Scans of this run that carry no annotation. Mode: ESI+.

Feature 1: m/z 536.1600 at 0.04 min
299.0609 100
281.0503 61
415.0353 57
149.0444 41
359.0275 17
503.1054 13
167.0549 12
344.9750 12
221.0835 10
223.0628 10
341.0168 8
239.0940 6
297.0817 3
326.9646 3
147.0650 2

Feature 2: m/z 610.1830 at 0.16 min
355.0687 100
285.0088 29
221.0835 26
299.0609 21
149.0444 16
239.0940 16
281.0504 12
400.9835 10
415.0354 10
418.9941 8
167.0551 5
344.9752 5
266.9983 4
225.0424 2
489.0539 2

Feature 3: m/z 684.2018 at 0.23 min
359.0276 100
355.0688 61
341.0169 49
429.0874 36
221.0834 34
225.0422 30
149.0444 26
239.0939 22
285.0087 19
299.0609 19
281.0507 10
400.9828 10
167.0550 8
223.0630 7
418.9953 6
475.0022 5
266.9987 2
324.9830 2

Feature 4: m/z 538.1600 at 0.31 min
301.0581 100
417.0336 86
299.0610 86
149.0444 85
283.0476 61
281.0503 52
300.0616 36
346.9730 27
282.0509 27
151.0411 25
167.0551 25
361.0247 20
223.0637 13
221.0834 13
344.9744 11
415.0345 11
416.0355 10
343.0155 9

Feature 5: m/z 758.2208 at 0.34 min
299.0608 100
359.0272 83
149.0444 69
281.0505 60
415.0351 54
355.0685 48
221.0835 39
341.0172 38
225.0422 31
239.0939 26
344.9752 21
429.0875 20
167.0547 20
285.0093 9
475.0029 6
326.9636 5
400.9860 5
503.1068 5

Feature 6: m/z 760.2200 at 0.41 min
149.0444 100
299.0606 76
281.0505 49
225.0420 39
359.0275 38
361.0239 37
221.0838 35
301.0580 35
300.0610 31
283.0472 24
167.0544 23
282.0501 22
341.0145 21
344.9738 21
360.0281 20
285.0078 18
239.0948 18
346.9734 17

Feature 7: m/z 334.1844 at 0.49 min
317.2212 100
316.1887 91
289.2128 30
167.0648 27
204.1328 25
299.1908 24
109.1044 23
115.1094 23
97.0921 23
99.0833 23
169.0714 20
113.1519 16
157.1556 16
140.0450 14
270.9926 14
281.0750 14
171.0560 13
255.1490 12

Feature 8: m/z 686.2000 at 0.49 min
361.0245 100
359.0270 89
357.0657 63
355.0682 51
360.0272 50
149.0443 47
431.0854 46
343.0143 45
225.0417 44
221.0833 44
341.0161 40
239.0938 35
356.0683 29
342.0172 25
429.0874 23
285.0093 23
299.0599 21
223.0785 17

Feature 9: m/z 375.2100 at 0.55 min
357.1311 100
359.2160 46
357.9831 27
315.0383 23
333.1972 18
301.0236 16
291.1321 15
331.0827 15
287.2178 14
319.1645 14
271.1449 11
356.2227 11
312.9825 11
181.0765 10
322.3309 9
333.8104 9
332.0199 9
285.9765 8

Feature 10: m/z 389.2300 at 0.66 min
371.1710 100
372.2253 44
345.1350 24
354.1516 20
301.1843 17
331.2212 17
353.4015 15
279.1880 14
329.1396 13
330.0100 12
333.2852 11
343.2784 11
346.8227 10
312.1543 10
315.3326 9
286.9332 9
303.1711 8
313.2437 8

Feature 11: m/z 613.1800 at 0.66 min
358.0668 100
357.0663 95
356.0693 73
355.0681 43
221.0838 30
149.0444 28
286.0084 26
239.0934 24
287.0050 23
285.0098 22
222.0835 20
418.0331 19
300.0601 18
301.0563 18
288.0065 17
299.0609 16
403.9824 16
223.0786 16

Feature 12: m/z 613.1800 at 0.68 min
358.0334 100
357.0744 82
356.0762 70
355.1302 30
596.1905 22
580.2515 18
374.0809 12
372.0572 10
595.3248 9
281.0982 8
283.0956 6
373.1979 5
222.0718 4
284.0202 4
221.0552 4
555.3959 4
569.2480 3
282.0208 3

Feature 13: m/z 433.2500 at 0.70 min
98.9840 100
210.9493 11
208.9520 10

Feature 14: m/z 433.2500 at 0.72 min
320.9142 100
322.9288 76
323.9198 13
415.0937 13
416.2302 12
318.9829 12
211.0333 8
209.0246 7
322.0726 6
373.1227 4
289.0974 3
345.2836 2
343.0399 2
355.2010 2

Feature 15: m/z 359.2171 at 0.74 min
341.1573 100
342.3277 54
315.1234 52
299.0180 27
324.0612 24
132.9461 23
300.9396 21
271.0927 20
301.9910 17
255.1461 17
314.2585 17
296.2013 15
273.9862 14
145.1285 12
219.1008 12
285.0533 12
179.1846 12
294.3078 11

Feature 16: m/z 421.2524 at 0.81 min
403.2210 100
404.2996 37
319.2523 27
377.1925 26
361.1923 23
363.3138 22
365.2106 16
385.1656 16
376.2936 15
334.2038 14
277.1797 13
359.0862 13
405.2219 13
360.4231 11
189.0681 10
303.1784 9
233.1180 8
358.2869 8

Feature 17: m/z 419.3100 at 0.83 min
275.1982 100
401.1277 69
293.2092 65
375.1198 34
359.2151 31
402.0551 26
356.1580 20
360.1445 18
383.2149 16
331.1251 15
283.1010 14
376.2052 12
261.1654 11
149.0497 10
255.2388 9
345.3217 9
287.3083 8
332.1262 7

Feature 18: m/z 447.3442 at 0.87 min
431.1607 100
289.2159 20
429.2552 14
307.2351 12
387.2910 9
141.1425 9
430.2192 7
403.2445 4
388.9603 4
287.3253 3
388.0790 3
85.0468 3
404.1658 3
373.2768 2
333.2931 2

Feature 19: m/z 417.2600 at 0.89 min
399.3066 100
400.2409 51
329.2345 36
373.1502 35
382.2815 28
357.1092 26
255.1722 23
339.1874 20
383.0593 19
354.1757 18
358.0639 17
343.3301 13
201.1149 13
333.1562 13
359.0324 12
237.2133 12
379.3170 11
301.1872 11

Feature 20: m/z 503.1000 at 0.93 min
281.1305 100
415.1860 29
485.3549 24
341.1202 24
221.1461 19
468.1040 18
458.8949 12
443.2187 12
484.6602 11
486.1862 10
299.0194 9
373.1895 8
317.1950 7
281.8680 7
363.4210 7
267.2448 6
369.3494 6
209.0699 6

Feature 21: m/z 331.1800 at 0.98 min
313.2724 100
253.0809 75
314.3238 50
254.9788 43
273.2999 32
289.1407 18
285.1144 17
299.0791 16
302.3283 15
213.1229 15
295.1748 13
183.1306 12
261.1950 12
287.2562 10
169.1292 10
277.0648 10
137.0844 8
216.9987 8

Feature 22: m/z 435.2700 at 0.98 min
98.9839 100
210.9494 34
208.9519 10
212.9469 10
322.9141 6
103.1311 2

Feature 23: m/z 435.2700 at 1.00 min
322.9395 100
324.9763 42
417.2847 32
320.9725 30
375.1636 18
418.3136 10
372.2517 10
347.0917 9
210.9507 7
399.3226 7
361.1809 7
323.9375 7
209.0591 6
322.0847 5
164.9745 4
392.0506 4
419.2169 4
376.1736 4

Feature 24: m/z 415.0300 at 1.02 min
397.1100 100
354.9158 44
327.0896 28
398.1060 20
209.1123 19
255.1265 18
371.2942 14
328.0792 12
283.1518 12
285.0901 12
311.1840 12
370.3380 11
256.2055 10
243.1729 10
357.1725 10
225.0909 10
372.2384 9
351.4163 8

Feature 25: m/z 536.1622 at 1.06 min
299.0609 100
281.0503 59
149.0444 51
415.0352 47
344.9750 20
359.0274 17
167.0549 14
221.0835 10
223.0627 10
341.0168 9
239.0941 7
326.9640 5
225.0419 4
147.0651 3
503.1067 3
355.0684 3

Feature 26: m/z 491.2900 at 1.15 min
473.3008 100
431.1723 32
447.2799 31
474.1346 29
428.3362 28
432.1605 26
433.8963 25
403.1463 24
329.0777 22
347.7520 19
284.2487 18
352.1393 17
392.9971 16
421.3365 16
351.2592 15
482.9608 15
330.3985 14
198.1926 13

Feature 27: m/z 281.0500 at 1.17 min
281.0502 100
193.1194 3
263.1248 3
263.1577 3
235.1676 3
254.9390 2
265.0208 2
123.0788 2
203.1069 2
212.9335 2
111.0807 2
235.1340 2
137.0574 2
251.8398 2
95.0856 2
117.0089 2
149.1333 1
242.1900 1

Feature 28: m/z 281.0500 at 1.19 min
263.2362 100
245.0988 16
221.1205 13
239.0349 11
235.2543 10
207.1306 9
205.2273 8
167.1700 7
237.0054 7
193.1863 6
123.0632 5
189.2208 4
175.1199 3
223.0827 3
115.0914 3
183.0588 3
209.0436 3
243.2455 3

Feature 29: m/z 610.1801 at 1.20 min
355.0686 100
285.0088 28
221.0834 25
299.0608 21
239.0939 17
149.0443 16
281.0503 12
400.9836 10
415.0350 10
418.9939 7
344.9755 4
167.0547 4
266.9979 3
489.0537 3
225.0418 2

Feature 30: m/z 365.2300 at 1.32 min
347.2453 100
329.3587 19
348.1608 18
365.2284 18
321.2140 12
265.2186 11
307.1976 10
305.2035 8
205.1427 6
269.0308 6
279.1349 6
303.2188 6
309.0859 5
291.3039 5
319.2805 5
171.2182 5
221.1238 5
322.7415 4

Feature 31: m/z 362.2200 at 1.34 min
345.1133 100
344.1212 29
317.0825 21
308.6719 18
327.1506 16
232.2362 15
302.2082 13
299.2370 11
301.1658 10
258.1385 9
319.0817 9
300.1288 7
346.0030 7
115.0478 6
287.0245 6
123.1176 6
347.9651 5
243.0141 5

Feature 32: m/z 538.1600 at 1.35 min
301.0579 100
299.0608 87
149.0444 84
417.0335 83
283.0477 59
281.0505 51
300.0609 40
346.9731 28
167.0550 25
282.0505 24
361.0257 22
151.0410 21
221.0836 12
223.0637 11
415.0339 10
344.9746 10
150.0435 10
239.0937 10

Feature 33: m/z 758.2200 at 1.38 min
299.0609 100
359.0276 67
281.0503 60
415.0354 58
355.0685 54
149.0444 51
341.0167 34
221.0835 33
429.0866 32
225.0421 25
239.0938 19
167.0551 14
503.1061 13
285.0082 10
344.9753 9
474.9996 5
223.0631 5
295.1024 4

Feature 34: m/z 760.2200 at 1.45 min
149.0444 100
299.0609 97
281.0506 53
359.0273 50
301.0587 41
225.0424 40
361.0244 39
300.0608 35
221.0833 35
417.0342 28
341.0165 26
355.0683 25
167.0549 23
343.0149 22
415.0344 22
357.0655 22
360.0273 21
239.0941 20

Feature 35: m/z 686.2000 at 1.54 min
361.0248 100
359.0268 95
357.0661 60
343.0150 51
360.0276 49
355.0686 46
149.0442 43
341.0163 41
221.0831 40
431.0860 38
225.0419 37
356.0690 32
239.0934 25
285.0089 25
342.0160 21
299.0599 21
429.0890 18
301.0572 15

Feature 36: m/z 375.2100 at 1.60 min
358.2268 100
357.2012 89
331.1124 43
333.0437 42
359.1936 42
315.1270 37
312.1795 35
345.2502 33
257.0783 21
277.0183 21
313.9464 20
236.9323 19
301.2372 17
185.1064 17
223.0123 15
265.1051 15
338.0830 15
297.2692 14

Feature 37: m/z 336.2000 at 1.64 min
318.3051 100
319.2343 90
301.2397 44
276.2583 29
206.1894 19
294.0600 19
278.2257 16
287.2772 14
265.1757 14
283.2253 14
131.1272 12
251.1961 12
305.8612 10
327.7418 10
295.2360 8
310.0617 8
99.1128 8
233.2908 8

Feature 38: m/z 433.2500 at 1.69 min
98.9840 100
210.9495 26
208.9526 19
320.9197 4
322.9173 4
212.9464 2

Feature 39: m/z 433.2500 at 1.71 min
320.9512 100
322.9466 92
318.9494 18
416.2941 16
415.2804 15
322.0131 10
211.0530 8
345.3303 6
320.2636 6
359.2555 5
209.0665 5
343.0927 5
324.1143 4
373.1481 4
375.2117 4
303.2654 3
398.3856 3
333.2046 3

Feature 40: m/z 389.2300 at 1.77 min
371.1842 100
372.2147 87
347.0463 33
345.4004 25
329.1485 23
353.3332 22
330.0494 21
250.2523 21
343.1608 19
312.9542 16
169.1613 12
346.2117 12
341.3296 12
257.2105 12
306.2434 12
183.1617 11
357.0312 10
263.2856 9

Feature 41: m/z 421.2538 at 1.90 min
403.3552 100
377.1521 28
376.2964 23
379.4255 22
277.2684 22
361.0504 20
193.1224 13
362.1969 13
404.2366 12
385.4436 12
319.1916 11
333.2906 10
386.3479 9
336.0688 9
378.1299 9
120.9281 7
125.1033 7
362.9512 6

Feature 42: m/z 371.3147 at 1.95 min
259.1592 100
355.1988 64
241.0892 36
353.1768 31
146.9913 23
129.0504 20
354.3358 11
311.1321 6
327.0409 6
197.1782 5
283.1642 5
227.1767 5
238.7382 4
313.2145 4
279.2503 4
221.2032 4
173.1013 4
325.2603 3

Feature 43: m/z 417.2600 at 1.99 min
399.1469 100
400.2557 53
357.1342 52
373.1030 33
329.2029 25
382.3205 24
408.3371 19
374.2292 17
363.2831 15
255.1649 14
375.3548 14
277.1896 14
313.2444 12
355.1167 12
183.1823 11
227.2722 10
372.3492 9
337.0507 8

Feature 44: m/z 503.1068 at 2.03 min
281.0412 100
485.1635 49
415.0421 40
221.0987 19
486.2667 12
341.2067 12
458.0287 10
445.4333 10
468.5240 8
458.9475 8
387.0184 8
441.1768 7
443.0791 7
444.5201 6
341.8314 6
327.1211 6
467.4553 5
487.5309 4

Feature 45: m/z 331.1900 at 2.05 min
313.2053 100
253.0465 92
255.0876 49
314.2040 47
271.1397 25
196.1800 11
177.0633 11
245.0871 10
321.1784 10
217.2440 8
295.2631 8
315.0251 7
287.9117 7
174.9955 7
141.0703 6
248.0674 6
229.8944 6
286.9760 6

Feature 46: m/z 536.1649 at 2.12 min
299.0609 100
281.0503 60
149.0444 51
415.0353 47
344.9751 20
359.0274 15
167.0549 15
221.0835 12
223.0628 10
341.0167 8
239.0939 7
326.9644 5
225.0420 4
503.1049 3
147.0650 3
355.0685 3

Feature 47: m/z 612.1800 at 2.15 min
357.0664 100
355.0686 64
356.0693 38
221.0833 30
285.0087 25
149.0443 24
287.0057 19
299.0606 19
239.0940 17
301.0581 13
417.0335 12
281.0506 12
223.0800 11
402.9815 11
420.9916 10
286.0097 10
222.0839 9
283.0471 9

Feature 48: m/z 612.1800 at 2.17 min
357.1173 100
355.1307 70
356.1263 38
579.2380 12
595.2001 6
373.2162 5
281.1633 4
594.2031 3
357.9913 3
282.1208 3
283.1292 3
223.1148 3
417.2591 3
372.2225 2
269.0512 2

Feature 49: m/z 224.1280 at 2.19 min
206.1684 100
178.0346 39
207.1556 32
182.9428 28
177.1787 20
224.1273 19
208.0269 19
181.1241 12
188.1428 10
131.1281 9
176.0474 9
167.0301 8
164.1761 7
138.0713 7

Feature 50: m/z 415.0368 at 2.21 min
397.4233 100
327.0677 45
355.1098 44
396.3952 39
398.3416 39
370.7820 32
285.1487 25
341.0717 25
283.1263 24
309.3787 12
209.1373 12
239.1103 12
353.2115 11
279.2426 10
325.1230 9
302.2569 9
249.1083 9
271.1742 8

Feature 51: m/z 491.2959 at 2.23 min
473.1956 100
473.9843 34
383.8234 20
447.0086 16
455.3379 13
403.1136 13
456.2751 11
401.0213 11
429.1157 10
433.2840 9
441.4082 9
343.0998 9
371.1979 9
411.0976 8
470.9397 8
422.1121 8
453.0090 8
321.1216 8

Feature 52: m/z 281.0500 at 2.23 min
281.0504 100
263.1258 5
123.0799 3
254.9425 3
245.1539 3
263.1609 3
193.1192 2
263.1986 2
212.9345 2
221.1416 2
95.0847 2
223.0947 2
174.0667 2
221.0129 2
265.9964 1
154.8238 1

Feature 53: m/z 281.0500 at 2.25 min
263.2007 100
221.2137 33
245.2211 25
223.1459 12
193.1410 11
237.2686 10
209.1231 8
235.2096 6
264.1077 6
219.1581 6
253.2567 6
205.1865 4
155.1489 3
143.0974 3
81.0872 3
207.1853 2
183.1579 2
141.0535 2

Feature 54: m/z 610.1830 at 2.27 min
355.0688 100
285.0089 26
221.0835 25
299.0609 21
149.0444 17
239.0941 15
281.0504 13
400.9837 11
415.0354 10
418.9942 7
344.9755 5
167.0550 5
266.9979 3
225.0421 3
489.0539 3

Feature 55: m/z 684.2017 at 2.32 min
359.0274 100
355.0685 60
341.0168 49
429.0873 37
221.0835 30
149.0443 28
225.0421 27
239.0941 21
285.0087 19
299.0611 17
281.0504 11
400.9838 10
475.0016 6
223.0629 6
167.0547 6
418.9936 6
415.0347 3
266.9975 2

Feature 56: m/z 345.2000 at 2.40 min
327.1977 100
328.2945 33
287.1975 33
285.1948 23
227.2652 15
336.6849 14
271.2391 11
301.2573 10
244.1871 9
255.0970 9
300.3087 9
284.1151 7
299.2685 6
283.1459 6
187.0938 6
286.2739 5
289.0060 5
279.3295 5

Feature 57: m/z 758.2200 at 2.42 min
299.0608 100
359.0274 63
281.0503 57
415.0352 56
355.0685 50
149.0443 43
429.0877 37
221.0835 35
341.0168 33
225.0417 25
503.1050 19
239.0939 18
167.0547 11
344.9742 10
475.0030 7
285.0093 5
295.1022 4
223.0613 3

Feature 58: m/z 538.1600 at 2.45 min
301.0579 100
299.0608 90
149.0444 86
417.0338 75
283.0475 60
281.0503 53
300.0613 40
346.9729 35
167.0550 29
151.0411 24
282.0504 24
361.0241 21
221.0836 14
344.9751 13
223.0647 13
343.0150 12
150.0432 11
416.0348 11

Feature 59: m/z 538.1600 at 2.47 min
521.2292 100
505.1846 33
283.0596 10
520.3958 10
281.0913 7
282.1335 3
504.3009 3
522.3387 2

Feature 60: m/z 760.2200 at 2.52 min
299.0610 100
149.0444 98
359.0277 59
281.0507 50
361.0243 49
301.0585 47
221.0836 42
225.0419 36
417.0324 34
300.0611 33
341.0181 32
415.0350 30
167.0545 28
283.0479 26
360.0285 25
239.0938 24
355.0688 23
357.0659 22

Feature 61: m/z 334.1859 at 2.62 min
317.2216 100
316.1223 98
299.1745 43
171.2105 14
157.1623 13
271.1896 13
258.8968 13
97.0632 13
289.2860 11
113.1016 10
141.0793 9
291.0712 9
312.7832 8
274.2731 8
261.1618 8
243.2161 8
206.1515 8
204.1800 7

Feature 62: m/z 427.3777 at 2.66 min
269.2258 100
409.2601 94
315.2674 78
185.1606 32
410.2809 31
369.2961 23
287.3158 23
129.0210 19
395.3069 16
297.2816 14
418.7813 11
383.3586 10
203.1025 10
381.2602 8
392.4048 6
399.2737 6
351.2404 6
295.3341 6

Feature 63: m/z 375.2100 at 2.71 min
357.2122 100
358.2056 34
343.2015 19
331.2560 16
329.2866 14
340.1632 12
312.1689 9
330.3595 8
339.3459 7
347.2422 7
311.2193 6
317.2303 5
315.1952 5
277.1880 5
319.2041 4
301.2257 4
297.2512 4
196.1208 3

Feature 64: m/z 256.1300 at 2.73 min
174.1485 100
256.1306 25
156.1380 13
98.0964 2

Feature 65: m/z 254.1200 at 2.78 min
156.1697 100
236.1936 36
196.0559 26
209.1314 12
237.2141 11
235.2024 5

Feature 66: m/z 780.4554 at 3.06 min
133.0856 100
99.0439 25
155.0697 23
177.1115 22
111.0438 18
131.0699 11
125.0594 8
173.0803 8
129.0543 7
175.0957 6
117.0907 5
137.0592 5
199.0955 5
287.1484 5
113.0595 4
217.1058 3
243.1220 3
95.0489 3

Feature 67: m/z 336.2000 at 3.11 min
319.2480 100
318.2523 88
336.1968 54
251.1610 27
301.2935 25
169.0630 24
123.0391 18
115.0589 16
101.1142 14
97.0712 13
201.1877 13
276.1747 12
99.0586 10
269.2430 9
131.1382 9
139.0978 8
304.2408 8
261.0917 8

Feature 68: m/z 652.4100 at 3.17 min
635.4719 100
570.1188 22
488.0798 12
571.0200 4
634.4905 3

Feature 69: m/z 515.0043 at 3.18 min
186.9947 100
268.9976 54
104.9920 35

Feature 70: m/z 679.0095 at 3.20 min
268.9975 100
186.9946 45
104.9919 11

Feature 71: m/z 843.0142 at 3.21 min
679.0548 100
761.1169 37
515.0770 21
597.1190 6
679.7346 3
760.5023 3

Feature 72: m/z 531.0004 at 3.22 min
226.9869 100
186.9947 26
268.9976 25
144.9843 19
104.9920 10
202.9684 6
284.9717 3
203.0643 3
308.9892 3
120.9658 2

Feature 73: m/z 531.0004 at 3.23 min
487.0778 100
473.1057 34
449.0111 11
486.1561 5
487.7105 5
367.0591 3

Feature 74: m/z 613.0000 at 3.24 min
226.9869 100
268.9976 45
186.9946 20
144.9841 9
390.9929 8
284.9718 7
104.9920 6
308.9901 6
202.9685 4
357.0653 4
358.0668 4
203.0648 3
285.0679 3
356.0694 3
128.9536 2

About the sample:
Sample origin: Homo sapiens
Mass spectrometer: LTQ Orbitrap Velos
Material: primary lung fibroblasts
Time: 12 h
Treatment: icMERS-CoV infection
Method: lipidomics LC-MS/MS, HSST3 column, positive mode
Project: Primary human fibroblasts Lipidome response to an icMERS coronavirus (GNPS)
